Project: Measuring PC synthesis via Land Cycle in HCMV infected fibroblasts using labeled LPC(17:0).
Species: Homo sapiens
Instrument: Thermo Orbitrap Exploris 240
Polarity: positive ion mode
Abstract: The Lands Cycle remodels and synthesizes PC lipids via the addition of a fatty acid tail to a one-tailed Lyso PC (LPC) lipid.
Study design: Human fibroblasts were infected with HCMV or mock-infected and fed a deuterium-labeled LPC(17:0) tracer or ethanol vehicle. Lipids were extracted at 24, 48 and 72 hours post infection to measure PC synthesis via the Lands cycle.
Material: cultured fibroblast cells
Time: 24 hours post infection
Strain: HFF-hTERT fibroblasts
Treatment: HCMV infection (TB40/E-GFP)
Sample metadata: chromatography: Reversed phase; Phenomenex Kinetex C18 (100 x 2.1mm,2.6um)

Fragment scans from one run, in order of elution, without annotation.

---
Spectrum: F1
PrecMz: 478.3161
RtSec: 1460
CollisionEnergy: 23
masses: [95.8821,113.0469,187.9496,195.2499,202.0780,294.3421]
heights: [29.52,29.66,25.51,30.30,100.00,28.15]

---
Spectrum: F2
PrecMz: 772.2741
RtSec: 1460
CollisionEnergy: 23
masses: [190.8368,202.0780,230.1515,321.2993,392.0267,737.9445]
heights: [19.82,100.00,21.04,22.44,22.69,25.42]

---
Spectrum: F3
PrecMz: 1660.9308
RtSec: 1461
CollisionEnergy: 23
masses: [188.3013,202.0782,221.3257,451.4412,454.0598,498.4842,591.4847,598.0953,1094.3877,1287.4349]
heights: [29.10,100.00,35.42,35.69,30.52,32.62,33.03,30.66,32.89,30.88]

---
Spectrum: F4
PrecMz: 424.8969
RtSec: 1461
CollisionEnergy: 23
masses: [81.9797,93.8595,179.0771,202.0775,346.8651]
heights: [17.05,14.20,17.52,100.00,19.45]

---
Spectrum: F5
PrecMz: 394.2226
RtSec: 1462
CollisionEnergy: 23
masses: [88.9780,134.0544,202.0775,237.1752]
heights: [22.31,16.22,100.00,15.43]

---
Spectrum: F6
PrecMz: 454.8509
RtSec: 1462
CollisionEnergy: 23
masses: [75.9183,114.0006,117.0436,185.0051,202.0780,241.8329,299.8974]
heights: [22.00,23.65,22.61,22.06,100.00,23.60,21.78]

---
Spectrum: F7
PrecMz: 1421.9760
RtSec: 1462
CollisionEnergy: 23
masses: [154.8357,202.0775,273.0645,372.7668,406.0114,744.4561,909.0908,939.2227,1421.9794]
heights: [16.93,87.74,20.75,17.49,17.85,17.13,20.20,23.10,100.00]

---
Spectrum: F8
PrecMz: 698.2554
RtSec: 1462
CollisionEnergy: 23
masses: [87.9820,88.9780,202.0774,203.0844,221.0846,223.9480,295.1030,299.0640,305.9169,369.1222]
heights: [22.20,20.52,100.00,20.51,42.55,22.45,31.10,21.28,23.25,33.40]

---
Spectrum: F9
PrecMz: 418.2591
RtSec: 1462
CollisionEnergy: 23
masses: [118.8757,202.0773,228.9303,282.9047,350.8916,375.2067]
heights: [15.36,100.00,15.25,17.10,28.88,19.70]

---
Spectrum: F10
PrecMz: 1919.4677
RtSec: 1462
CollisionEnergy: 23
masses: [165.2243,202.0781,238.9679,271.7478,350.0139,364.8205,375.0904,379.2325,393.9358,834.8287]
heights: [27.12,100.00,23.24,22.05,21.22,23.11,28.98,22.33,23.13,23.67]

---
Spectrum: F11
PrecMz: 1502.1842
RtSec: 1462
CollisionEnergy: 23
masses: [155.0489,161.5191,202.0781,295.2695,360.8939,363.6684,381.5561,533.2009,1119.5121,1373.6223]
heights: [29.59,30.98,100.00,31.62,31.59,28.69,31.69,28.78,30.88,30.81]

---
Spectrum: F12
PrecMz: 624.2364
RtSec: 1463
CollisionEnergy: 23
masses: [98.9922,102.1060,202.0773,235.9096,239.0950,257.0333,295.1030,346.8912,352.3057,573.9937]
heights: [20.10,18.24,100.00,22.00,26.95,18.57,25.68,18.24,18.88,18.16]

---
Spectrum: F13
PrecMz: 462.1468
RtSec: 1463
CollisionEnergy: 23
masses: [90.8692,202.0778,203.9770,239.0380,258.2126,262.0971,265.1340,388.8448]
heights: [22.14,100.00,19.81,24.68,20.35,23.96,23.69,24.76]

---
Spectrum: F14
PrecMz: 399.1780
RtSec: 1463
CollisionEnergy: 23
masses: [50.9704,76.0484,84.9422,89.1257,172.8277,202.0780,399.1777]
heights: [2.28,2.23,2.33,2.38,2.30,12.02,100.00]

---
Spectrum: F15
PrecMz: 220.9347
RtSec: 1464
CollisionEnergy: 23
masses: [90.9766,121.8417,180.1683,202.0775]
heights: [100.00,12.16,11.51,65.96]

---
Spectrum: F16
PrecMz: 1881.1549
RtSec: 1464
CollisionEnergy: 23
masses: [202.0781,297.3744,495.7008,698.8926,740.0948,869.9755,910.4287,1020.8279,1180.5490,1847.1843]
heights: [100.00,35.25,32.15,33.33,33.25,33.06,33.84,32.59,33.81,40.43]

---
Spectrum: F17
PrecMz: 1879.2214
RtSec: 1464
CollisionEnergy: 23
masses: [202.0782,203.0823,394.5405,561.8223,707.0120,778.4533,920.7176,965.6805,1771.6810,1812.3414]
heights: [100.00,45.00,30.76,30.08,31.96,25.51,32.74,29.96,32.30,33.94]

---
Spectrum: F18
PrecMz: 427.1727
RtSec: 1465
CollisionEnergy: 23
masses: [88.9782,93.9342,105.1021,107.0098,124.9766,202.0778,207.8425,216.7878,301.9159,427.1725]
heights: [21.96,23.73,25.02,20.90,21.35,100.00,22.28,22.80,23.03,96.97]

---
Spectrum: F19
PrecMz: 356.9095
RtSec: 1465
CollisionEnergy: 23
masses: [78.9328,123.1480,202.0778,287.3068]
heights: [26.77,24.80,100.00,23.88]

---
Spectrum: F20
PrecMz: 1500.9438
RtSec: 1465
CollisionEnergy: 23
masses: [154.8119,178.8916,202.0777,303.5555,501.0411,527.3776,529.7411,553.4656,594.1934,817.3962]
heights: [23.47,21.80,100.00,26.00,24.71,22.91,21.58,21.86,29.88,23.85]

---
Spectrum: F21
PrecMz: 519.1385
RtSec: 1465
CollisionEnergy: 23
masses: [71.0676,80.9932,91.0332,124.0722,202.0780,299.0616,376.1037,396.8552,415.0384,481.0414]
heights: [32.32,28.08,30.37,28.66,100.00,60.21,28.61,39.60,39.99,29.13]

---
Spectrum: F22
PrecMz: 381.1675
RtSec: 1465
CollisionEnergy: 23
masses: [110.0582,202.0779,240.0301,357.2551,381.1675]
heights: [5.59,30.47,5.48,5.44,100.00]

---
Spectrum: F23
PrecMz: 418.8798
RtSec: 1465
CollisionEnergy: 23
masses: [90.9766,98.1056,171.8508,174.1568,202.0780,228.2639,282.9059,283.1547,350.8917,370.1558]
heights: [24.79,18.80,20.40,20.36,100.00,20.48,26.03,22.13,26.17,20.19]

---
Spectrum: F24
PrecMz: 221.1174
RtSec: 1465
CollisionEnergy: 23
masses: [90.9766,136.8350,202.0776,221.1172]
heights: [29.88,5.26,24.44,100.00]

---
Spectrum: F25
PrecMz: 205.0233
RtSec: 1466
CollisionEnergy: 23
masses: [54.8926,70.9863,80.0144,88.9780,149.9178,197.2436,202.0779,205.0232]
heights: [8.49,8.69,8.58,16.56,9.01,9.35,42.20,100.00]

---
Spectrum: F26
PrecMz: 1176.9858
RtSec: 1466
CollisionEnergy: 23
masses: [125.9356,186.8026,202.0781,224.7851,242.0911,288.0719,342.7949,590.6447,748.0391,1073.1239]
heights: [31.18,33.13,100.00,33.59,29.52,32.32,35.57,31.05,34.81,32.74]

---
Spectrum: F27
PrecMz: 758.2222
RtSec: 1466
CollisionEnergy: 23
masses: [202.0781,221.0838,239.0947,281.0502,299.0616,355.0693,359.0284,415.0369,429.0887,503.1074]
heights: [15.08,16.60,25.85,24.43,100.00,37.87,39.26,42.11,61.96,58.79]

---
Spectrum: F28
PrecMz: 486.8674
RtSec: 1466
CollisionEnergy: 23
masses: [146.9819,202.0776,241.2450,244.7789]
heights: [18.70,100.00,21.11,20.21]

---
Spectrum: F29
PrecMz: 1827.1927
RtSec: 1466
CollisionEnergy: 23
masses: [183.4350,202.0777,262.4793,333.6406,454.0965,592.9295,833.4285,995.2263,1542.3990]
heights: [26.73,100.00,22.79,22.77,27.37,27.66,23.89,24.21,33.76]

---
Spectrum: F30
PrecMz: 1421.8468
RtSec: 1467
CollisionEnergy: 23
masses: [202.0783,211.8778,543.5602,1264.4592]
heights: [100.00,41.28,48.59,41.39]
